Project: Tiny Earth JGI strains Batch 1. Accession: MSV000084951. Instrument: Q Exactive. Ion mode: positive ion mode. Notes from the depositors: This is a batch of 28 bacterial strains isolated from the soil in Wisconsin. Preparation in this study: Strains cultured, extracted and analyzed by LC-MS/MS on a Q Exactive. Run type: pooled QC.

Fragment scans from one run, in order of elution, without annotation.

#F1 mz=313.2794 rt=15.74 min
abundant (above 50% of base peak)	57.072 69.072 70.067 71.088 81.072 83.088 89.062 95.088 97.103 104.995 133.089 149.026 229.159 269.003
less abundant (10-50%)	67.056 85.103 86.099 91.056 98.978 99.083 107.051 109.104 111.119 119.088 121.067 123.119 165.094 167.022 169.038 177.116 185.033 186.999 235.122 237.138 291.237 299.264

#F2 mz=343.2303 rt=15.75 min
abundant (above 50% of base peak)	343.231
less abundant (10-50%)	57.072 69.072 70.067 71.088 81.072 83.088 85.103 89.062 91.056 95.088 97.103 104.995 109.104 121.067 133.089 149.026 165.094 177.116 185.033 186.999 229.159 269.003 291.237 321.246 332.337
low abundance (below 10%)	73.049 86.099 87.046 91.060 167.022 169.038 235.122 285.015 317.202 322.250

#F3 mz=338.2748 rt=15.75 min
abundant (above 50% of base peak)	57.072 70.067 71.088 89.062 104.995 133.089 186.999 229.159 269.003 321.246
less abundant (10-50%)	69.072 81.072 83.088 85.103 86.099 87.046 91.056 91.060 95.088 97.103 98.978 107.052 109.104 121.067 149.026 149.062 165.094 167.022 169.038 177.116 185.033 235.122 291.237 317.202 322.250 332.337

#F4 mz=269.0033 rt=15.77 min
abundant (above 50% of base peak)	57.072 70.067 71.088 83.088 95.088 104.995 107.051 133.089 149.063 167.073 229.159 269.003
less abundant (10-50%)	67.056 69.072 81.072 85.103 86.099 89.062 97.103 98.978 109.104 111.119 121.067 123.119 149.026 165.094 177.116 186.999 209.121 227.132 228.236 235.123 245.231 254.166 263.242 265.185

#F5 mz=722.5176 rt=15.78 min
abundant (above 50% of base peak)	89.062 133.089
less abundant (10-50%)	57.072 70.067 71.088 85.103 87.046 104.995 121.067 131.073 177.116 186.999 247.210 269.003 291.237 639.419 683.446
low abundance (below 10%)	64.979 72.083 73.067 80.950 86.099 90.065 147.083 165.094 175.100 229.159 244.133 292.241 335.264 371.169 640.424 684.450

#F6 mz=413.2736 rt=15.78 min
abundant (above 50% of base peak)	89.062 133.089
less abundant (10-50%)	57.072 70.067 71.088 85.103 86.099 87.046 104.995 121.067 131.073 165.094 177.116 186.999 229.159 247.210 269.003 291.237 315.186 359.247 371.169 401.174
low abundance (below 10%)	73.049 91.060 105.072 115.089 147.083 149.026 175.100 209.121 221.143 271.159 292.241 335.264 375.257 413.273

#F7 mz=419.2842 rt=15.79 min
abundant (above 50% of base peak)	89.062 133.089
less abundant (10-50%)	57.072 70.067 71.088 85.103 87.046 104.995 121.067 165.094 177.116 186.999 209.121 229.159 247.210 269.003 271.159 291.237 315.186 359.247 371.169 419.284
low abundance (below 10%)	86.099 91.060 115.089 131.073 147.083 149.026 211.148 221.143 292.241 335.264 359.213 375.257 401.174 413.274

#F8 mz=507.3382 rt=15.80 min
abundant (above 50% of base peak)	89.062 133.089
less abundant (10-50%)	57.072 70.067 71.088 85.103 87.046 104.995 121.067 165.094 177.116 186.999 247.210 269.003 291.237 463.312 507.339
low abundance (below 10%)	86.099 115.089 131.073 134.092 147.083 175.100 183.153 209.121 221.142 229.159 292.240 315.186 335.264 371.169 464.315

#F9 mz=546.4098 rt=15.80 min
abundant (above 50% of base peak)	89.062 133.089
less abundant (10-50%)	57.072 70.067 71.088 85.103 87.046 121.067 165.094 177.116 247.210 291.237 507.339
low abundance (below 10%)	86.099 90.065 104.995 115.089 131.073 147.083 175.100 186.999 209.121 221.142 229.159 269.003 292.240 335.264 508.342

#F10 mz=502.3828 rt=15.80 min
abundant (above 50% of base peak)	89.062 133.088
less abundant (10-50%)	57.072 70.067 71.088 85.103 87.046 121.067 165.094 177.115 247.210 291.237 463.311
low abundance (below 10%)	90.065 131.073 134.092 147.083 175.100 209.121 229.159 269.003 292.240 315.186 335.264 359.213 464.315

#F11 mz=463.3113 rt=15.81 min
abundant (above 50% of base peak)	89.062 133.088
less abundant (10-50%)	57.072 70.067 71.087 85.103 87.046 121.067 165.094 177.115 247.210 291.237 463.311
low abundance (below 10%)	90.065 104.995 131.073 134.092 147.083 175.100 186.999 191.110 209.121 221.142 229.159 269.003 292.240 315.186 335.264 359.213 419.284

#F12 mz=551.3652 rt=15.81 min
abundant (above 50% of base peak)	89.062 133.088
less abundant (10-50%)	57.072 71.087 85.103 87.046 121.067 165.094 177.115 247.210 291.237 507.338 551.365
low abundance (below 10%)	70.067 131.073 134.092 147.083 175.100 186.999 209.121 221.142 269.003 292.240 335.264 508.341

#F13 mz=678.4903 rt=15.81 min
abundant (above 50% of base peak)	89.062 133.088
less abundant (10-50%)	57.072 70.067 71.088 85.103 87.046 121.067 177.115 247.210 291.237 595.392 639.419
low abundance (below 10%)	90.065 104.995 131.073 134.092 147.083 165.094 175.100 186.999 248.213 269.003 292.240 596.395 640.422

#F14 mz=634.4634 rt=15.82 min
abundant (above 50% of base peak)	89.062 133.088
less abundant (10-50%)	57.072 71.087 85.103 87.046 121.067 177.115 247.210 291.237 595.392
low abundance (below 10%)	70.067 90.065 104.994 131.073 134.092 147.083 165.094 175.100 186.999 269.003 292.240 335.264 551.366 596.396

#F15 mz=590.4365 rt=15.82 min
abundant (above 50% of base peak)	89.062 133.088
less abundant (10-50%)	57.072 71.087 85.103 87.046 121.067 165.094 177.115 247.210 291.237 551.365
low abundance (below 10%)	70.067 90.065 104.994 131.073 134.092 147.083 175.100 186.999 209.121 221.142 248.213 269.003 292.240 335.264 552.368

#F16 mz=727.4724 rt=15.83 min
abundant (above 50% of base peak)	89.062 133.088
less abundant (10-50%)	57.072 71.088 85.103 87.046 121.067 177.115 247.210 291.237 683.446
low abundance (below 10%)	90.065 131.073 134.092 147.083 165.094 175.100 292.240 639.419 684.449 727.473

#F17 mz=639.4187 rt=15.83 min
abundant (above 50% of base peak)	89.062 133.088
less abundant (10-50%)	57.072 71.087 85.103 87.046 121.067 165.094 177.115 247.210 291.237 639.419
low abundance (below 10%)	90.065 131.073 147.083 149.099 175.100 292.240 335.264 595.392

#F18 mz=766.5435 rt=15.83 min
abundant (above 50% of base peak)	89.062 133.088
less abundant (10-50%)	57.072 71.087 85.103 87.046 121.067 177.115 247.210 291.237 683.445 727.472
low abundance (below 10%)	90.065 131.073 147.083 149.099 165.094 175.100 292.240 684.449 728.475

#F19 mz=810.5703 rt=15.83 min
abundant (above 50% of base peak)	89.062 133.088
less abundant (10-50%)	57.072 71.088 85.103 87.046 121.067 131.073 177.115 247.210 291.237 727.473 771.499
low abundance (below 10%)	147.083 149.099 165.094 175.100 292.240 728.476 772.502

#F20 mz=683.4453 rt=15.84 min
abundant (above 50% of base peak)	89.062 133.088
less abundant (10-50%)	57.072 71.087 85.103 87.046 121.067 177.115 247.210 291.237 595.392 639.418 683.445
low abundance (below 10%)	131.073 147.083 149.099 165.094 175.100 209.121 269.003 292.240 640.422

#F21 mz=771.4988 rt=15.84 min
abundant (above 50% of base peak)	89.062 133.088
less abundant (10-50%)	57.072 71.088 85.103 87.046 121.067 177.115 247.210 291.237
low abundance (below 10%)	90.065 131.073 147.083 149.099 165.094 175.100 292.240 683.445 684.449 727.472 771.499

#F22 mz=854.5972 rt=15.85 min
abundant (above 50% of base peak)	89.062 133.088
less abundant (10-50%)	71.088 85.103 87.046 121.067 131.073 177.115 247.210 291.237 771.499 815.526
low abundance (below 10%)	90.065 134.092 147.083 149.099 165.094 175.100 292.240 772.503 816.529

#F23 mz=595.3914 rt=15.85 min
abundant (above 50% of base peak)	89.062 133.088
less abundant (10-50%)	57.072 71.087 85.103 87.046 121.067 131.073 165.094 177.115 247.210 291.237 595.392
low abundance (below 10%)	90.065 134.092 147.083 175.100 209.121 221.142 292.240 335.264 551.365

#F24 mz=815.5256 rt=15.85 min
abundant (above 50% of base peak)	89.062 133.088
less abundant (10-50%)	57.072 71.087 85.103 87.046 121.067 131.073 177.115 247.210 291.237 727.472 771.499
low abundance (below 10%)	90.065 134.092 147.083 149.099 165.094 175.100 292.240 728.476 772.503 815.526

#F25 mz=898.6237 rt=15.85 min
abundant (above 50% of base peak)	89.062 133.088
less abundant (10-50%)	71.088 85.103 87.046 121.067 131.073 177.115 247.210 291.237 815.526 816.530 859.553 860.556
low abundance (below 10%)	90.065 134.092 147.083 149.099 165.094 175.100 273.226 292.240 817.532

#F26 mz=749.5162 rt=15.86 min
abundant (above 50% of base peak)	89.062 133.088
less abundant (10-50%)	57.072 71.087 85.103 87.046 121.067 177.115 247.210 291.237 683.446 727.472
low abundance (below 10%)	90.065 131.073 147.083 149.099 165.094 175.100 292.240 684.449 728.476

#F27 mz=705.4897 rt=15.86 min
abundant (above 50% of base peak)	89.062 133.088
less abundant (10-50%)	57.072 71.087 85.103 87.046 121.067 131.073 177.115 247.210 291.237 639.419 683.445
low abundance (below 10%)	90.065 134.092 147.083 149.099 165.094 175.100 292.240 335.264 640.422 684.448

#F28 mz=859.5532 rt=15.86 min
abundant (above 50% of base peak)	89.062 133.088
less abundant (10-50%)	71.088 85.103 87.046 121.067 131.073 177.115 247.210 291.237 771.499 815.526 859.553
low abundance (below 10%)	90.065 135.083 147.083 149.099 163.115 165.094 175.100 292.240 772.503 816.530

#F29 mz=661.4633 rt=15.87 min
abundant (above 50% of base peak)	89.062 133.088
less abundant (10-50%)	57.072 71.087 85.103 87.046 121.067 177.115 247.210 291.237 639.419
low abundance (below 10%)	131.073 134.092 147.083 149.099 165.094 175.100 292.240 335.264 595.392

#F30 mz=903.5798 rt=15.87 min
abundant (above 50% of base peak)	89.062 133.088
less abundant (10-50%)	71.088 85.103 87.046 121.067 131.073 177.115 247.210 291.237 815.526 816.530 859.553 860.556 903.580
low abundance (below 10%)	90.065 104.994 135.083 147.083 149.099 163.115 165.094 175.100 186.999 269.003 273.226 292.240 817.534 861.560

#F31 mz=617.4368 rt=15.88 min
abundant (above 50% of base peak)	89.062 133.088
less abundant (10-50%)	57.072 71.087 85.103 87.046 121.067 131.073 177.115 247.210 291.237
low abundance (below 10%)	70.067 134.092 147.083 165.094 175.100 221.142 292.240 335.264 551.366 595.392

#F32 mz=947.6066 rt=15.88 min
abundant (above 50% of base peak)	89.062 133.088 859.553 903.580
less abundant (10-50%)	71.088 85.103 87.046 121.067 131.073 177.115 247.210 269.003 291.237 860.557 904.583 947.606
low abundance (below 10%)	70.067 73.067 90.065 104.995 134.092 135.083 147.083 149.099 163.115 165.094 175.100 186.999 273.226 292.240 831.501 861.561 875.528 905.587

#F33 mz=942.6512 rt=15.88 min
abundant (above 50% of base peak)	89.062 133.088 859.553
less abundant (10-50%)	71.088 85.103 87.046 121.067 131.073 177.116 247.210 269.003 291.237 860.556 903.580 904.583
low abundance (below 10%)	70.067 73.067 104.995 117.093 134.092 135.083 147.083 149.099 165.094 175.100 186.999 248.213 292.240 371.169 861.561 905.587

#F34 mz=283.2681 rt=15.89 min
abundant (above 50% of base peak)	71.088 85.103 89.062 133.088 177.116
less abundant (10-50%)	57.072 69.072 70.067 81.072 83.088 87.046 95.088 97.103 104.995 109.103 121.067 131.073 149.026 165.094 175.100 186.999 209.121 221.142 229.159 247.210 269.003
low abundance (below 10%)	67.056 86.099 93.072 98.978 115.089 121.104 123.119 135.119 219.127 265.169

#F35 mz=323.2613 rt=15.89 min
abundant (above 50% of base peak)	71.088 89.062 133.089
less abundant (10-50%)	57.072 70.067 73.049 81.072 85.103 86.099 87.046 95.088 104.995 109.104 121.067 131.073 149.026 165.094 175.100 177.116 186.999 209.121 221.143 229.159 247.210 269.003 291.237 321.248 323.262
low abundance (below 10%)	69.072 83.088 91.056 91.060 169.038 185.033 237.138 285.015

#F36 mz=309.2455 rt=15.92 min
abundant (above 50% of base peak)	57.072 70.067 71.088 89.062 104.995 133.089 149.026 186.999 229.159 269.003 309.246
less abundant (10-50%)	67.056 69.072 73.049 81.072 83.088 85.103 86.099 91.056 91.060 95.088 97.103 98.978 109.104 115.089 121.067 165.094 167.022 169.038 177.115 183.153 185.033 211.148 235.122 285.015 291.237

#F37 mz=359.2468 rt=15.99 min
abundant (above 50% of base peak)	70.067 186.999 229.159 269.003 359.247
less abundant (10-50%)	57.072 71.088 72.083 73.049 86.099 89.062 91.056 91.060 104.995 115.089 116.073 133.089 149.026 177.116 183.153 211.148 296.300 321.248 332.337
low abundance (below 10%)	81.072 85.103 87.046 95.088 109.104 120.083 121.067 169.038 244.134 285.015 291.237 297.304

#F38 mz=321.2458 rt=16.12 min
abundant (above 50% of base peak)	70.067 229.159 269.003
less abundant (10-50%)	57.072 69.072 71.088 72.083 73.049 81.072 83.088 85.103 86.099 89.062 91.056 91.060 95.088 97.103 98.978 104.995 109.104 115.089 116.073 120.083 133.089 149.026 177.116 183.153 186.999 197.063 211.148 235.122 244.134 297.245 317.202 321.247
low abundance (below 10%)	285.014

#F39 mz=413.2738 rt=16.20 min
abundant (above 50% of base peak)	70.067 89.062 186.999 229.159 269.003
less abundant (10-50%)	57.072 71.088 72.083 73.049 85.103 86.099 87.046 91.060 95.088 104.995 115.089 116.073 123.027 133.089 149.026 177.115 211.148 212.143 244.134 285.015 305.253 351.307 359.247 360.250 369.318 371.169 413.274
low abundance (below 10%)	64.979 80.950 109.104 360.197

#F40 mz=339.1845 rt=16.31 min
abundant (above 50% of base peak)	70.067 229.159
less abundant (10-50%)	57.072 71.088 72.083 86.099 89.062 91.056 104.995 105.072 115.089 116.073 149.026 151.027 153.043 167.022 169.038 183.153 185.033 186.999 211.148 235.122 249.189 269.003 299.191 317.202 318.204 332.337 339.185
low abundance (below 10%)	81.072 133.089 212.143 215.143 217.138 230.163 244.134
